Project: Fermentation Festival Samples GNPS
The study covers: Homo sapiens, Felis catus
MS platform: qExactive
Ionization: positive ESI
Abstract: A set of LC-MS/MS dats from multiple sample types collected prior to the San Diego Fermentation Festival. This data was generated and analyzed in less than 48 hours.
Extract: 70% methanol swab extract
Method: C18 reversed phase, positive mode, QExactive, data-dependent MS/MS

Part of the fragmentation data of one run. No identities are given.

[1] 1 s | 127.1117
|M/Z|RA|
|:---|:---|
|109.1014|999|
|127.1118|177|
|109.0650|170|
|109.0288|51|

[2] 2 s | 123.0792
|M/Z|RA|
|:---|:---|
|123.0802|999|
|105.0338|986|
|105.0452|160|

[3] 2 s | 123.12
|M/Z|RA|
|:---|:---|
|123.1169|999|
|105.0338|576|
|121.1013|43|
|108.0578|28|
|118.8826|24|

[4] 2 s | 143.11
|M/Z|RA|
|:---|:---|
|143.1068|999|
|125.0961|822|
|107.0856|447|
|125.0597|278|

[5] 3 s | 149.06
|M/Z|RA|
|:---|:---|
|149.0595|999|
|121.0286|892|
|105.0338|287|
|131.0491|119|
|121.1012|118|
|107.0859|63|
|111.0443|55|
|103.0546|51|
|107.0496|50|

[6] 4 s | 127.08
|M/Z|RA|
|:---|:---|
|109.1014|999|
|109.0650|159|
|109.0287|21|

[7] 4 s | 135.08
|M/Z|RA|
|:---|:---|
|107.0858|999|
|135.0805|427|
|107.0494|324|
|105.0700|86|
|119.0855|56|
|109.0655|25|
|117.0702|25|

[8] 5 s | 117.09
|M/Z|RA|
|:---|:---|
|117.0912|999|
|115.0543|689|

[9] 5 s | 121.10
|M/Z|RA|
|:---|:---|
|121.1014|999|
|105.0702|437|
|103.0544|435|
|106.0655|49|

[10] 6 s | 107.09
|M/Z|RA|
|:---|:---|
|105.0701|999|
|105.0451|304|

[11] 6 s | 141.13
|M/Z|RA|
|:---|:---|
|123.1170|999|
|123.0807|601|
|141.1277|481|
|123.0441|89|
|113.0968|66|

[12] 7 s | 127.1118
|M/Z|RA|
|:---|:---|
|109.1014|999|
|127.1117|237|
|109.0650|158|
|109.0288|48|

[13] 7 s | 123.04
|M/Z|RA|
|:---|:---|
|105.0337|999|
|105.0702|59|

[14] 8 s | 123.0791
|M/Z|RA|
|:---|:---|
|123.0801|999|
|105.0338|953|
|119.0179|40|

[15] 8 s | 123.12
|M/Z|RA|
|:---|:---|
|123.1169|999|
|105.0338|564|

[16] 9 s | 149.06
|M/Z|RA|
|:---|:---|
|149.0595|999|
|121.0285|819|
|105.0337|284|
|131.0491|163|
|121.0394|109|
|121.1012|90|
|111.0438|72|
|107.0859|42|
|103.0546|37|

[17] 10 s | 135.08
|M/Z|RA|
|:---|:---|
|107.0858|999|
|107.0493|475|
|135.0804|470|
|105.0702|96|
|109.0649|73|
|119.0856|65|
|117.0698|63|

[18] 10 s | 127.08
|M/Z|RA|
|:---|:---|
|109.1014|999|
|109.0650|200|
|109.0288|23|

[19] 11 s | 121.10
|M/Z|RA|
|:---|:---|
|121.1013|999|
|105.0702|509|
|103.0546|484|
|111.0438|63|
|105.0446|56|

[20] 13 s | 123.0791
|M/Z|RA|
|:---|:---|
|123.0800|999|
|105.0338|841|
|105.0697|49|

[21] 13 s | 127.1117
|M/Z|RA|
|:---|:---|
|109.1015|999|
|127.1119|243|
|109.0650|201|
|109.0285|30|

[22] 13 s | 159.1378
|M/Z|RA|
|:---|:---|
|159.1379|999|
|103.0757|512|
|117.0703|113|
|144.0569|80|
|131.0855|74|
|141.1273|68|
|101.0603|60|
|117.0911|55|
|125.0955|48|

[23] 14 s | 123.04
|M/Z|RA|
|:---|:---|
|105.0338|999|
|105.0449|133|
|120.9080|44|
|105.0704|40|
|120.8314|36|

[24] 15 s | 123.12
|M/Z|RA|
|:---|:---|
|123.1169|999|
|105.0337|754|
|121.1006|39|
|105.0698|30|

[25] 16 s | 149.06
|M/Z|RA|
|:---|:---|
|149.0595|999|
|121.0285|861|
|105.0338|322|
|131.0490|162|
|121.1013|124|
|121.0393|109|
|111.0442|71|
|107.0858|61|
|131.0852|49|

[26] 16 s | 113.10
|M/Z|RA|
|:---|:---|
|113.0963|999|
|104.1031|55|

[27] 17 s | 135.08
|M/Z|RA|
|:---|:---|
|107.0857|999|
|135.0804|499|
|107.0494|433|
|105.0703|108|
|117.0701|90|
|119.0855|61|

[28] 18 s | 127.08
|M/Z|RA|
|:---|:---|
|109.1014|999|
|109.0649|212|
|109.0287|47|

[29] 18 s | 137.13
|M/Z|RA|
|:---|:---|
|137.1322|999|
|109.0649|984|
|109.1015|442|
|119.0856|235|
|119.0494|228|

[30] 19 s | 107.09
|M/Z|RA|
|:---|:---|
|105.0701|999|
|105.0449|112|

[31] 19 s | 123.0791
|M/Z|RA|
|:---|:---|
|123.0800|999|
|105.0338|882|

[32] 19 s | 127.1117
|M/Z|RA|
|:---|:---|
|109.1014|999|
|127.1116|243|
|109.0650|205|
|109.0285|50|

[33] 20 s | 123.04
|M/Z|RA|
|:---|:---|
|105.0337|999|
|105.0450|141|
|121.1011|41|

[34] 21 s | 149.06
|M/Z|RA|
|:---|:---|
|149.0595|999|
|121.0285|787|
|105.0338|295|
|131.0492|151|
|121.0394|100|
|121.1011|91|
|107.0857|73|
|111.0443|67|
|103.0545|39|

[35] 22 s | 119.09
|M/Z|RA|
|:---|:---|
|117.0698|999|
|103.0543|175|

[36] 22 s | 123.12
|M/Z|RA|
|:---|:---|
|123.1168|999|
|105.0338|588|

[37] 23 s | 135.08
|M/Z|RA|
|:---|:---|
|107.0858|999|
|135.0803|476|
|107.0494|344|
|105.0704|115|
|117.0699|63|
|119.0854|39|
|109.0653|31|

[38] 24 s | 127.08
|M/Z|RA|
|:---|:---|
|109.1014|999|
|109.0651|210|
|109.0284|52|

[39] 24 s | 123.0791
|M/Z|RA|
|:---|:---|
|123.0801|999|
|105.0338|962|
|105.0699|49|
|108.0567|44|

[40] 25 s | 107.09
|M/Z|RA|
|:---|:---|
|105.0702|999|
|105.0450|264|

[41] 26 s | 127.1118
|M/Z|RA|
|:---|:---|
|109.1014|999|
|127.1117|236|
|109.0651|179|
|109.0287|52|

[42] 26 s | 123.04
|M/Z|RA|
|:---|:---|
|105.0338|999|
|105.0703|60|
|108.0568|48|
|104.9899|32|

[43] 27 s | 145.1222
|M/Z|RA|
|:---|:---|
|145.1224|999|
|103.0756|959|
|117.0910|293|
|117.0699|232|
|109.1015|209|
|115.0547|70|
|127.1118|68|

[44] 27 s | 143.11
|M/Z|RA|
|:---|:---|
|125.0961|999|
|143.1064|878|
|107.0858|432|
|125.0597|237|
|101.0600|60|

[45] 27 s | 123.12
|M/Z|RA|
|:---|:---|
|123.1169|999|
|105.0338|583|
|105.0703|31|

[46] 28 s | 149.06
|M/Z|RA|
|:---|:---|
|149.0594|999|
|121.0285|839|
|105.0337|313|
|131.0492|153|
|121.1012|119|
|107.0858|94|
|111.0443|75|

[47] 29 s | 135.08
|M/Z|RA|
|:---|:---|
|107.0858|999|
|135.0804|546|
|107.0493|395|
|105.0702|121|
|119.0854|80|
|117.0698|37|
|109.0651|36|
|105.0448|24|

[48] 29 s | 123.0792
|M/Z|RA|
|:---|:---|
|105.0338|999|
|123.0799|897|

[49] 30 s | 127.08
|M/Z|RA|
|:---|:---|
|109.1015|999|
|109.0651|154|
|109.0287|45|

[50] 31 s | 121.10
|M/Z|RA|
|:---|:---|
|121.1014|999|
|105.0703|476|
|103.0544|384|
|105.0452|74|
|119.0855|50|

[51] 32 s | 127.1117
|M/Z|RA|
|:---|:---|
|109.1014|999|
|127.1117|247|
|109.0651|201|
|109.0285|65|

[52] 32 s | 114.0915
|M/Z|RA|
|:---|:---|
|114.0915|999|
|108.9585|511|
|102.9480|30|
|100.9435|29|

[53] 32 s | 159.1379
|M/Z|RA|
|:---|:---|
|128.9508|999|
|135.9453|529|
|146.9612|359|
|153.9557|219|
|107.9507|188|
|125.9610|127|
|117.9596|93|
|112.9669|66|
|141.0909|60|
|113.9638|47|

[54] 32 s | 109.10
|M/Z|RA|
|:---|:---|
|109.1014|999|
|107.0856|27|
|102.9140|21|

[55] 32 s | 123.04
|M/Z|RA|
|:---|:---|
|117.9662|999|
|105.0338|812|
|105.0700|711|
|113.9636|592|
|116.9664|551|
|100.0246|392|
|108.0573|138|
|107.0257|105|

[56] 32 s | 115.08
|M/Z|RA|
|:---|:---|
|108.9585|999|
|109.9586|883|
|113.0359|542|

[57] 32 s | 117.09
|M/Z|RA|
|:---|:---|
|100.1123|999|
|113.9640|615|
|115.0546|105|
|117.0912|51|
|107.9416|46|

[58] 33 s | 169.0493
|M/Z|RA|
|:---|:---|
|141.0544|999|
|169.0493|751|
|109.0286|275|
|126.0311|171|
|123.0805|115|
|151.0752|97|
|109.0650|85|
|154.0257|60|
|111.0443|55|
|133.0647|54|

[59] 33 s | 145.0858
|M/Z|RA|
|:---|:---|
|122.0193|999|
|145.0858|674|
|121.9662|147|
|100.1125|71|
|104.0090|48|
|113.9638|33|
|116.9661|30|
|103.9558|23|

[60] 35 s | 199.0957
|M/Z|RA|
|:---|:---|
|181.0858|999|
|199.0944|683|
|140.0467|468|
|135.0804|443|
|163.0752|402|
|139.0752|377|
|153.0910|368|
|111.1170|252|
|111.0807|244|
|121.0648|190|

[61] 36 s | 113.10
|M/Z|RA|
|:---|:---|
|113.0963|999|
|102.0335|15|

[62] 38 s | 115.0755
|M/Z|RA|
|:---|:---|
|115.0756|999|
|110.9751|13|

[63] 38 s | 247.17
|M/Z|RA|
|:---|:---|
|247.1729|999|
|188.0997|585|
|163.0275|223|
|187.0961|195|
|145.0166|92|
|219.0538|67|
|121.0647|61|
|188.0708|46|
|112.9913|25|
|131.0012|25|

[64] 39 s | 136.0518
|M/Z|RA|
|:---|:---|
|110.9758|999|
|113.9639|999|
|128.9857|997|
|117.9598|992|
|108.0896|871|
|108.0523|740|
|117.8991|667|

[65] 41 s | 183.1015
|M/Z|RA|
|:---|:---|
|165.0908|999|
|125.0597|924|
|183.1014|772|
|137.0960|673|
|123.0805|598|
|113.9638|398|
|155.1064|355|
|147.0802|281|
|119.0856|179|
|127.0754|171|

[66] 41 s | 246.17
|M/Z|RA|
|:---|:---|
|246.1696|999|
|187.0962|798|
|120.0809|126|
|144.1019|75|
|129.1020|51|
|103.0545|22|

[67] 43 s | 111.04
|M/Z|RA|
|:---|:---|
|111.0807|999|
|111.0443|359|

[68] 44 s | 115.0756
|M/Z|RA|
|:---|:---|
|115.0756|999|
|115.0947|326|
|114.9712|150|
|115.0546|20|
|115.1232|18|

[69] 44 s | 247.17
|M/Z|RA|
|:---|:---|
|247.1730|999|
|188.0997|574|
|187.0963|201|
|163.0274|80|
|188.0710|33|
|145.1050|32|
|145.0171|30|
|144.1017|23|
|137.0593|22|
|112.9912|22|

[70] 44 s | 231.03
|M/Z|RA|
|:---|:---|
|116.9664|999|
|185.0287|765|
|139.0389|164|
|213.0235|77|
|231.0338|74|
|142.9818|64|
|128.9856|62|
|110.9754|49|
|128.9658|49|
|111.0808|43|

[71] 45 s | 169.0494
|M/Z|RA|
|:---|:---|
|141.0545|999|
|169.0494|763|
|109.0287|305|
|126.0312|182|
|123.0805|112|
|109.0651|74|
|111.0443|64|
|154.0260|62|
|151.0753|59|
|111.0078|56|

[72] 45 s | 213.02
|M/Z|RA|
|:---|:---|
|116.9663|999|
|185.0286|180|
|158.9766|108|
|167.0703|100|
|171.0128|90|
|142.9818|80|
|213.0239|78|
|153.0909|62|
|195.1013|53|
|135.0804|49|

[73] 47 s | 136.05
|M/Z|RA|
|:---|:---|
|136.0474|999|
|128.9862|806|
|108.0890|322|
|110.9755|284|
|116.0025|283|
|108.0523|195|

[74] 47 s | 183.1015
|M/Z|RA|
|:---|:---|
|165.0909|999|
|125.0598|921|
|183.1014|753|
|137.0960|635|
|123.0805|631|
|155.1065|334|
|147.0804|286|
|113.9640|267|
|119.0856|177|
|127.0754|163|

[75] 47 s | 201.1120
|M/Z|RA|
|:---|:---|
|183.1015|999|
|165.0909|515|
|155.1065|502|
|137.0960|389|
|127.0754|330|
|123.0805|301|
|141.0909|251|
|125.0598|214|
|119.0857|155|
|109.1014|120|

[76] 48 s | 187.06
|M/Z|RA|
|:---|:---|
|155.0337|999|
|127.0390|400|
|123.0806|330|
|141.0545|167|
|151.0752|109|
|141.0908|69|
|169.0858|58|
|109.0287|57|
|187.0602|48|
|105.0700|44|

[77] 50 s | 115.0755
|M/Z|RA|
|:---|:---|
|115.0756|999|
|101.0524|10|
|110.9754|10|

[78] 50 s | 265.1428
|M/Z|RA|
|:---|:---|
|265.1414|999|
|175.0753|860|
|135.0803|826|
|187.1117|604|
|175.1116|541|
|201.1273|496|
|203.1064|484|
|165.0910|447|
|161.0958|424|
|159.1167|407|

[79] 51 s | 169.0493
|M/Z|RA|
|:---|:---|
|141.0545|999|
|169.0494|806|
|109.0287|308|
|126.0312|165|
|109.0650|97|
|154.0259|72|
|123.0805|68|
|111.0443|67|
|111.0079|61|
|151.0754|51|

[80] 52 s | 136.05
|M/Z|RA|
|:---|:---|
|128.9859|999|
|110.9757|741|
|136.0472|669|
|125.0543|249|
|117.9601|210|
|131.0192|193|
|123.1471|179|

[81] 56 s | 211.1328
|M/Z|RA|
|:---|:---|
|169.1222|999|
|109.0650|834|
|135.0804|799|
|153.0908|652|
|114.9711|636|
|133.1011|500|
|151.1117|431|
|200.9182|291|
|193.0854|267|
|211.1317|261|

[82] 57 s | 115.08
|M/Z|RA|
|:---|:---|
|115.0757|999|
|115.0949|642|
|114.9715|127|
|115.0074|19|

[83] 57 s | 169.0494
|M/Z|RA|
|:---|:---|
|141.0545|999|
|169.0494|783|
|109.0287|301|
|126.0312|167|
|154.0259|74|
|111.0079|59|
|123.0807|50|
|125.0599|47|
|111.0442|44|
|109.0651|35|

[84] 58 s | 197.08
|M/Z|RA|
|:---|:---|
|151.0389|999|
|179.0701|459|
|125.0598|308|
|197.0798|263|
|179.1059|210|
|137.0959|150|
|133.1012|115|
|109.1014|109|
|151.1116|107|
|151.0745|95|

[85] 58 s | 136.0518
|M/Z|RA|
|:---|:---|
|128.9858|999|
|110.9758|220|
|108.0892|157|
|116.9657|131|
|116.0022|128|
|117.9691|119|
|104.0312|113|

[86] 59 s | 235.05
|M/Z|RA|
|:---|:---|
|189.0434|999|
|207.0538|695|
|235.0486|658|
|161.0485|455|
|102.9706|349|
|217.0381|332|
|225.0634|302|
|224.8985|223|
|171.0327|198|
|179.0591|149|

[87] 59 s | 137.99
|M/Z|RA|
|:---|:---|
|114.9710|999|
|137.9868|691|
|120.0446|99|
|123.0399|27|

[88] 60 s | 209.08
|M/Z|RA|
|:---|:---|
|209.0784|999|
|123.0804|129|
|149.0962|125|
|109.0651|108|
|151.1114|97|
|194.0570|97|
|151.0751|92|
|191.1070|80|
|107.0858|79|
|135.0801|74|

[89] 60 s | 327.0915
|M/Z|RA|
|:---|:---|
|185.0285|999|
|231.0339|570|
|116.9663|321|
|213.0234|265|
|253.0914|68|
|309.1670|40|
|142.9816|27|

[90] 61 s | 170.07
|M/Z|RA|
|:---|:---|
|128.9859|999|
|146.9963|977|
|113.0361|771|
|110.9756|598|
|112.0477|444|
|126.0633|420|
|104.0308|386|
|142.0578|384|
|124.0838|350|
|128.9508|310|

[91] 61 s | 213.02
|M/Z|RA|
|:---|:---|
|116.9663|999|
|185.0285|360|
|142.9817|138|
|155.0700|63|
|167.0701|54|
|163.0388|53|
|156.9972|50|
|140.0466|46|
|195.1017|33|
|107.0494|32|

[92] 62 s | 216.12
|M/Z|RA|
|:---|:---|
|181.0856|999|
|133.0074|199|
|199.0963|171|
|163.0750|147|
|175.0543|139|
|193.0648|91|
|192.9476|90|
|198.1483|87|
|135.0805|74|
|139.0751|66|

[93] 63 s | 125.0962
|M/Z|RA|
|:---|:---|
|125.0962|999|
|107.0858|738|
|105.0701|80|
|111.0442|76|
|107.0493|75|
|110.0365|60|
|109.0649|24|

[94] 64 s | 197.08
|M/Z|RA|
|:---|:---|
|151.0388|999|
|179.0701|469|
|125.0598|302|
|197.0804|212|
|179.1059|118|
|151.0750|80|
|137.0961|78|
|151.1116|62|
|133.1014|61|
|109.1015|55|

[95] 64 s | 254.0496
|M/Z|RA|
|:---|:---|
|116.9663|999|
|185.0286|803|
|231.0340|102|
|213.0233|72|
|142.9815|42|
|128.9662|40|
|167.0181|36|
|170.9765|33|
|195.0126|28|
|208.0436|25|

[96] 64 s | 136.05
|M/Z|RA|
|:---|:---|
|128.9859|999|
|110.9755|665|
|131.0191|297|
|136.0477|123|
|116.0021|102|
|108.0891|99|
|104.0309|77|
|125.9606|73|
|117.9596|72|
|107.0863|65|

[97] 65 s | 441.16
|M/Z|RA|
|:---|:---|
|231.0339|999|
|213.0233|357|
|185.0286|268|
|299.0963|262|
|253.0910|129|
|116.9663|75|

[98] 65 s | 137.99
|M/Z|RA|
|:---|:---|
|114.9710|999|
|137.9867|706|
|120.0445|124|

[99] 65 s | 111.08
|M/Z|RA|
|:---|:---|
|111.0807|999|
|102.8973|12|

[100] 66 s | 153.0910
|M/Z|RA|
|:---|:---|
|125.0598|999|
|111.0443|979|
|153.0909|845|
|107.0858|790|
|135.0805|621|
|111.0807|285|
|125.0961|229|
|109.0650|199|
|135.1167|160|
|109.1014|121|

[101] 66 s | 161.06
|M/Z|RA|
|:---|:---|
|137.9868|999|
|113.0362|327|
|114.9711|251|
|104.0309|245|
|128.9859|183|
|146.9964|170|
|110.9756|105|
|143.0016|81|
|117.0699|55|
|122.0411|36|

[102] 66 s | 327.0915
|M/Z|RA|
|:---|:---|
|185.0286|999|
|231.0339|559|
|116.9663|486|
|213.0233|242|
|253.0911|63|
|167.0179|35|
|195.0135|21|
|128.9661|21|

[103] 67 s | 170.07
|M/Z|RA|
|:---|:---|
|128.9859|999|
|146.9962|787|
|110.9756|523|
|113.0361|447|
|104.0309|275|
|124.0839|252|
|128.9508|124|
|165.0064|89|
|161.0118|86|
|118.9633|86|

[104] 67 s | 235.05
|M/Z|RA|
|:---|:---|
|189.0432|999|
|207.0538|591|
|235.0486|434|
|161.0484|345|
|225.0643|248|
|217.0380|240|
|102.9704|204|
|171.0322|168|
|143.0379|112|
|224.8981|85|

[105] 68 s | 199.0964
|M/Z|RA|
|:---|:---|
|181.0857|999|
|163.0752|433|
|135.0803|380|
|140.0467|210|
|153.0908|204|
|111.0807|157|
|139.0753|154|
|111.1171|94|
|121.0647|91|
|107.0858|90|

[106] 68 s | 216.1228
|M/Z|RA|
|:---|:---|
|181.0858|999|
|199.0964|170|
|133.0076|154|
|163.0752|127|
|198.1487|96|
|135.0805|80|
|139.0753|66|
|153.0909|54|
|192.9478|47|
|111.0810|33|

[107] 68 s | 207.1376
|M/Z|RA|
|:---|:---|
|149.0959|999|
|207.1377|718|
|161.0960|274|
|189.1269|252|
|123.0807|244|
|107.0857|199|
|115.9702|169|
|147.0802|164|
|119.0857|158|
|189.0907|155|

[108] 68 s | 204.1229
|M/Z|RA|
|:---|:---|
|123.0805|999|
|187.0965|950|
|151.0753|672|
|169.0856|583|
|141.0909|374|
|139.9823|346|
|105.0700|46|
|116.9664|43|
|145.0338|40|
|158.1175|32|

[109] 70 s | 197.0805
|M/Z|RA|
|:---|:---|
|151.0389|999|
|179.0701|435|
|125.0598|296|
|197.0805|162|
|137.0959|55|
|151.0745|51|
|151.1114|36|
|133.1010|34|
|161.0958|26|
|109.1013|26|

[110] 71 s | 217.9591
|M/Z|RA|
|:---|:---|
|194.9433|999|
|217.9592|233|
|183.1015|231|
|176.9325|107|
|212.9540|68|
|165.0907|65|
|135.0032|44|
|155.1070|28|
|153.0136|24|

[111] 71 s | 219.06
|M/Z|RA|
|:---|:---|
|195.9431|999|
|194.9436|262|
|184.1054|212|
|203.1433|201|
|201.0025|160|
|191.0580|99|
|177.9321|55|
|219.0620|50|
|119.0851|44|
|172.9529|41|

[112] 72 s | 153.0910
|M/Z|RA|
|:---|:---|
|125.0598|999|
|111.0443|948|
|153.0908|660|
|107.0858|530|
|135.0803|461|
|111.0806|329|
|125.0961|204|
|109.0651|194|
|135.1165|179|
|109.1013|165|

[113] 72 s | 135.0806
|M/Z|RA|
|:---|:---|
|135.0804|999|
|107.0859|954|
|107.0494|427|
|117.0702|212|
|105.0703|154|
|109.0648|58|
|115.0545|40|
|101.9620|35|
|116.9659|35|
|109.9514|33|

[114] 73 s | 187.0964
|M/Z|RA|
|:---|:---|
|123.0805|999|
|151.0752|392|
|169.0857|161|
|141.0907|124|
|105.0701|122|
|187.0962|106|
|133.0648|20|
|127.0752|20|

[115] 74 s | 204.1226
|M/Z|RA|
|:---|:---|
|123.0805|999|
|187.0963|969|
|151.0753|843|
|139.9819|695|
|169.0858|563|
|141.0910|350|
|105.0699|55|
|162.9983|49|
|116.9658|40|
|125.0963|31|

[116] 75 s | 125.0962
|M/Z|RA|
|:---|:---|
|125.0961|999|
|107.0858|741|
|105.0703|100|
|109.0651|26|
|107.0495|26|

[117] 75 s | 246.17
|M/Z|RA|
|:---|:---|
|211.1326|999|
|135.0804|987|
|193.1221|949|
|169.1224|915|
|153.0907|884|
|109.0650|568|
|151.1119|553|
|175.1117|368|
|133.1013|361|
|223.0439|278|

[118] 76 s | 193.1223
|M/Z|RA|
|:---|:---|
|135.0805|999|
|133.1012|442|
|193.1216|270|
|147.1166|255|
|175.1117|229|
|105.0703|190|
|169.9734|186|
|107.0857|181|
|119.0858|123|
|141.9790|108|
